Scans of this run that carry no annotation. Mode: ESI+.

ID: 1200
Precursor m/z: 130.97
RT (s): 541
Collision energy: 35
mass/charge           I
      84.92         999
      87.00          26
     109.90          30
     112.98          58
     118.92          27

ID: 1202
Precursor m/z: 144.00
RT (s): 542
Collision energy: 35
mass/charge           I
      84.82         999
      97.94         361
     100.00         160
     101.90          71
     103.05          20
     116.02          42
     123.45          49
     125.90         462
     127.04          72
     132.48          54

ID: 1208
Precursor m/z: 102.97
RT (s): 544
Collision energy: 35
mass/charge           I
      59.16          37
      59.99         996
      81.89         568
      84.97         999
      90.78         437
      99.12          23

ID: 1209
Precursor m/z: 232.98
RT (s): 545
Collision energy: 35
mass/charge           I
     152.99         276
     171.18          36
     174.16          92
     176.96          47
     187.04          43
     189.07          26
     191.85         999
     195.04          72
     209.83         306
     215.16          90
     218.04         130

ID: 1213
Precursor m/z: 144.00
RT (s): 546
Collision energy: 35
mass/charge           I
      84.29          52
      84.91         999
      98.04         429
      99.21          29
      99.97         142
     101.96          89
     102.98          21
     116.11          89
     123.62          25
     125.98         450
     127.10          71

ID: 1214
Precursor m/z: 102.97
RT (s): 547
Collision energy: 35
mass/charge           I
      59.91         886
      81.87         495
      84.84         999
      90.80         390
      99.84          22

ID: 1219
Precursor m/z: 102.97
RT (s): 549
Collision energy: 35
mass/charge           I
      59.94         859
      81.87         507
      84.86         999
      90.71         279

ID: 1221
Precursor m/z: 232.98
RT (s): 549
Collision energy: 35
mass/charge           I
     153.04         305
     171.03          40
     174.15         117
     177.06          50
     187.08          41
     189.07          22
     191.87         999
     194.96          72
     209.85         337
     215.02          94
     217.99         167

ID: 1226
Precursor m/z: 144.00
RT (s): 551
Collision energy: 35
mass/charge           I
      84.83         999
      97.99         303
      99.98         163
     101.92          60
     102.95          24
     116.07          74
     125.31          23
     126.02         430
     127.05          80
     132.24          45

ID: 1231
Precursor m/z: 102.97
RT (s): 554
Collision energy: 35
mass/charge           I
      60.06         826
      81.81         475
      84.91         999
      90.91         288

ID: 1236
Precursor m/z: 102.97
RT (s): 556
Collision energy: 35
mass/charge           I
      59.99         925
      81.78         476
      84.87         999
      90.40         127
      91.01         209

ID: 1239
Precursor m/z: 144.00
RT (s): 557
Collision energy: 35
mass/charge           I
      84.87         999
      88.09          25
      97.89         328
      99.03          23
      99.92         182
     102.00          92
     102.97          35
     116.03          63
     123.34          32
     125.96         513
     127.05         107
     132.39          45
     135.05          24

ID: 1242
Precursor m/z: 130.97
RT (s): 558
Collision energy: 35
mass/charge           I
      84.86         999
      87.00          23
     109.88          26
     113.01          61

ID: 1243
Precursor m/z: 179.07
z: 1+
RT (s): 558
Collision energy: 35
mass/charge           I
      78.99          86
      81.09         123
     105.15          25
     107.10         352
     112.97         124
     117.03          26
     121.05          25
     123.17          22
     133.09         412
     135.03          29
     137.03         132
     138.05          35
     147.13          77
     151.08         482
     161.09         999

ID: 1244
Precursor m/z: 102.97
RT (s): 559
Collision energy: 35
mass/charge           I
      59.90         773
      81.78         338
      84.87         999
      90.75         200

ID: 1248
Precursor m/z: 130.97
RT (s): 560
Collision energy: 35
mass/charge           I
      84.94         999
      86.98          30
     110.05          30
     112.99          65
     118.91          28

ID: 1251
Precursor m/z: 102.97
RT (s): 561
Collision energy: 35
mass/charge           I
      60.02         816
      81.87         334
      84.88         999
      90.85         274

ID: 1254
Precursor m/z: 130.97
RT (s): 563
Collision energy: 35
mass/charge           I
      84.89         999
     110.06          26
     113.03          61
     118.89          26

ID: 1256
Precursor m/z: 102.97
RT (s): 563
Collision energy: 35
mass/charge           I
      59.96         736
      81.84         277
      84.90         999
      90.74         201

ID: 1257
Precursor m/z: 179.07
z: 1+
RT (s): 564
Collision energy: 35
mass/charge           I
      78.98          83
      81.04         135
      89.02          20
     105.04          29
     107.10         395
     112.99         137
     117.07          23
     119.11          27
     121.02          20
     123.13          22
     132.99         426
     135.00          36
     137.06         184
     138.04          32
     147.04          91
     151.03         494
     161.05         999
     164.16          23

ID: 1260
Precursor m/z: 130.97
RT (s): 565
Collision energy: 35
mass/charge           I
      84.91         999
      87.01          25
     113.05          57

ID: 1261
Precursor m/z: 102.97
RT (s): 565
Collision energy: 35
mass/charge           I
      59.96         734
      81.43          68
      82.06         177
      84.88         999
      90.77         190

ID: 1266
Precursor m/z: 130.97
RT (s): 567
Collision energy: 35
mass/charge           I
      84.89         999
     110.05          30
     113.04          58
     118.89          21

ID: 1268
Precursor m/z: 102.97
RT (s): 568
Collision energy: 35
mass/charge           I
      60.05         702
      81.78         361
      84.98         999
      90.82         203

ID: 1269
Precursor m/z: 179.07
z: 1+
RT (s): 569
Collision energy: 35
mass/charge           I
      78.96         103
      80.99         125
      87.99          21
     105.16          26
     107.01         320
     112.96         132
     116.98          22
     119.02          25
     121.11          22
     123.02          23
     133.01         367
     134.95          43
     137.08         128
     138.00          23
     147.07          85
     151.15         492
     161.05         999
     179.02          28

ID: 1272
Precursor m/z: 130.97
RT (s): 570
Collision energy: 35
mass/charge           I
      81.47          21
      84.97         999
      87.01          24
     110.01          31
     112.94          53
     119.01          27

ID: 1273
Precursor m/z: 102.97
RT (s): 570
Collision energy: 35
mass/charge           I
      60.01         802
      81.42          67
      82.03         229
      84.90         999
      90.68         156

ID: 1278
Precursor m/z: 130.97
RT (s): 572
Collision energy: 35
mass/charge           I
      84.90         999
      86.99          22
     109.93          20
     113.04          51
     118.96          24

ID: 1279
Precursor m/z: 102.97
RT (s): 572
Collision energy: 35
mass/charge           I
      59.91         663
      81.87         295
      84.88         999
      90.13          26
      90.84         184

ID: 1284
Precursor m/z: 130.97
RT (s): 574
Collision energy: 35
mass/charge           I
      84.87         999
      86.97          20
     109.96          22
     112.96          45

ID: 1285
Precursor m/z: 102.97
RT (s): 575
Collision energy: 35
mass/charge           I
      60.01         682
      81.85         215
      84.99         999
      90.30          61
      90.94         111

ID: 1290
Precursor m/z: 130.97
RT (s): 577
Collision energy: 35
mass/charge           I
      84.88         999
      86.96          20
     110.03          24
     113.05          60

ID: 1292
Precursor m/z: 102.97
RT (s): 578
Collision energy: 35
mass/charge           I
      59.99         632
      81.90         218
      84.88         999
      90.41         105
      91.05          92
      99.59          23

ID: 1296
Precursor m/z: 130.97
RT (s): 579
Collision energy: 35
mass/charge           I
      84.88         999
     109.99          22
     113.08          44

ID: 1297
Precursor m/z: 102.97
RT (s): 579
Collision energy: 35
mass/charge           I
      59.93         665
      81.82         229
      84.89         999
      90.73         259

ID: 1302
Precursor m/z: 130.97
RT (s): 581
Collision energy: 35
mass/charge           I
      84.90         999
      87.07          22
     113.09          52

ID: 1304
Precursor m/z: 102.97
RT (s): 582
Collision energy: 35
mass/charge           I
      59.99         657
      81.84         198
      84.87         999
      90.72         150

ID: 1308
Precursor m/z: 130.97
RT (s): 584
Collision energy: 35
mass/charge           I
      84.91         999
     110.03          22
     113.04          50
     119.05          20

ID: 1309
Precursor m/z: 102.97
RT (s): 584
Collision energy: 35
mass/charge           I
      60.00         693
      81.88         229
      84.97         999
      90.71         155

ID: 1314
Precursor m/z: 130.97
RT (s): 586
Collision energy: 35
mass/charge           I
      84.87         999
     113.05          50

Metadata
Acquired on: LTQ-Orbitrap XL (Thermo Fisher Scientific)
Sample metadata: a blank or control run
Dataset: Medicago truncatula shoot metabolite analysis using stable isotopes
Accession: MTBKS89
